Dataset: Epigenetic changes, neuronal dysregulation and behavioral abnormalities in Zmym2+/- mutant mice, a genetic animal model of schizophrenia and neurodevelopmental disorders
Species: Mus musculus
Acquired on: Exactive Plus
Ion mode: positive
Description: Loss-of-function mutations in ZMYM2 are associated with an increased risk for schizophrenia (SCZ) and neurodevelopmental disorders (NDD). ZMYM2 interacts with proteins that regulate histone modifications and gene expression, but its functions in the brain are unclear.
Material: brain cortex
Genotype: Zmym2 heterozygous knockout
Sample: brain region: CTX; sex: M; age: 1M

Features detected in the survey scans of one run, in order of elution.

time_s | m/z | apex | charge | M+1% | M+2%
302 | 702.536 | 9.8e4 | - | - | -
302 | 490.337 | 8.7e4 | - | - | -
303 | 425.266 | 2.9e5 | - | - | -
303 | 433.295 | 1.9e5 | 1 | 28 | -
303 | 614.483 | 1.7e5 | 1 | 40 | -
303 | 570.457 | 2.5e5 | - | - | -
303 | 336.326 | 1.9e5 | 1 | 31 | -
303 | 658.510 | 1.0e5 | 1 | 43 | -
303 | 311.294 | 1.0e5 | - | - | -
303 | 376.318 | 1.8e5 | - | - | -
303 | 379.284 | 1.6e5 | 1 | 25 | -
303 | 443.243 | 1.3e5 | 1 | 31 | -
303 | 438.288 | 1.1e5 | 1 | 22 | -
303 | 330.300 | 1.6e5 | 1 | 25 | -
303 | 417.240 | 7.6e4 | - | - | -
304 | 338.342 | 7.7e4 | - | - | -
304 | 416.337 | 1.0e5 | - | - | -
305 | 374.363 | 6.1e5 | 1 | 22 | -
305 | 524.574 | 9.5e4 | - | - | -
305 | 267.229 | 7.6e4 | - | - | -
305 | 399.310 | 7.3e4 | - | - | -
305 | 510.356 | 3.6e5 | 1 | 35 | -
305 | 372.347 | 1.1e5 | 1 | 28 | -
305 | 372.383 | 8.1e4 | 1 | 33 | -
305 | 453.357 | 8.1e4 | - | - | -
305 | 349.271 | 1.8e5 | 1 | 25 | -
306 | 327.289 | 2.6e5 | 1 | 26 | -
306 | 358.332 | 1.2e5 | - | - | -
306 | 309.279 | 1.0e5 | - | - | -
306 | 571.460 | 8.7e4 | - | - | -
306 | 322.271 | 4.7e5 | 1 | 20 | -
306 | 341.305 | 3.5e5 | 1 | 24 | -
306 | 311.256 | 3.0e5 | - | - | -
306 | 289.274 | 2.5e5 | 1 | 19 | -
306 | 403.127 | 1.2e5 | - | - | -
306 | 388.393 | 9.7e4 | 1 | 30 | -
306 | 526.431 | 4.3e5 | 1 | 29 | -
306 | 369.300 | 1.8e5 | - | - | -
306 | 306.300 | 9.8e4 | - | - | -
306 | 468.405 | 8.8e4 | - | - | -
306 | 351.330 | 7.8e4 | - | - | -
307 | 482.405 | 6.7e5 | 1 | 28 | -
307 | 572.371 | 1.5e5 | 1 | 43 | -
307 | 535.355 | 7.3e4 | - | - | -
307 | 333.300 | 2.2e5 | 1 | 21 | -
307 | 386.326 | 9.2e4 | - | - | -
307 | 394.353 | 4.9e5 | 1 | 29 | -
307 | 350.326 | 3.4e5 | - | - | -
307 | 476.395 | 2.0e5 | 1 | 31 | -
307 | 377.326 | 1.6e5 | - | - | -
307 | 388.342 | 1.6e5 | 1 | 24 | -
307 | 320.258 | 7.4e4 | - | - | -
307 | 383.316 | 4.5e5 | 1 | 23 | -
307 | 432.369 | 3.1e5 | 1 | 27 | -
307 | 405.298 | 1.7e5 | 1 | 27 | -
307 | 629.315 | 9.1e4 | 1 | 28 | -
307 | 520.421 | 9.0e4 | 1 | 45 | -
307 | 502.291 | 8.0e4 | - | - | -
307 | 499.371 | 7.5e4 | - | - | -
307 | 552.306 | 7.1e4 | - | - | -
308 | 480.309 | 7.2e5 | 1 | 27 | 6
308 | 530.324 | 5.5e5 | 1 | 34 | -
308 | 365.305 | 1.9e5 | 1 | 29 | -
308 | 377.266 | 1.3e5 | 1 | 27 | -
308 | 348.274 | 1.1e5 | - | - | -
308 | 487.303 | 9.6e4 | - | - | -
308 | 347.294 | 8.5e4 | 1 | 25 | -
308 | 477.358 | 8.6e4 | 2 | 47 | -
309 | 491.328 | 3.1e5 | 1 | 30 | -
309 | 469.346 | 9.1e4 | - | - | -
309 | 287.306 | 9.9e4 | 1 | 26 | -
310 | 463.131 | 6.5e5 | 1 | 37 | 26
310 | 480.157 | 3.7e5 | 1 | 41 | 28
310 | 297.082 | 2.4e5 | - | - | -
310 | 223.064 | 2.1e5 | - | - | -
310 | 445.120 | 1.9e5 | 1 | 44 | 23
310 | 385.379 | 1.8e5 | - | - | -
310 | 354.337 | 1.3e5 | 1 | 25 | -
310 | 494.173 | 1.0e5 | 1 | 49 | 25
311 | 457.292 | 1.2e5 | - | - | -
312 | 427.303 | 1.1e5 | 1 | 26 | -
312 | 270.279 | 2.1e5 | 1 | 19 | -
313 | 683.544 | 3.6e5 | 1 | 44 | 10
313 | 568.354 | 9.7e4 | - | - | -
313 | 441.298 | 7.5e4 | - | - | -
313 | 572.371 | 7.4e4 | 1 | 37 | -
313 | 617.315 | 1.1e5 | 1 | 26 | -
313 | 371.220 | 8.2e4 | - | - | -
313 | 679.418 | 7.8e4 | 1 | 52 | -
313 | 349.237 | 2.0e5 | - | - | -
314 | 365.266 | 2.1e5 | 1 | 24 | -
314 | 480.345 | 9.3e4 | - | - | -
314 | 360.311 | 2.2e5 | - | - | -
314 | 371.315 | 2.0e5 | - | - | -
315 | 357.300 | 1.7e5 | 1 | 25 | -
315 | 374.326 | 9.1e4 | 1 | 27 | -
315 | 311.256 | 2.9e5 | 1 | 16 | -
315 | 343.284 | 1.6e5 | - | - | -
315 | 335.292 | 7.5e4 | - | - | -
315 | 346.332 | 1.1e5 | - | - | -
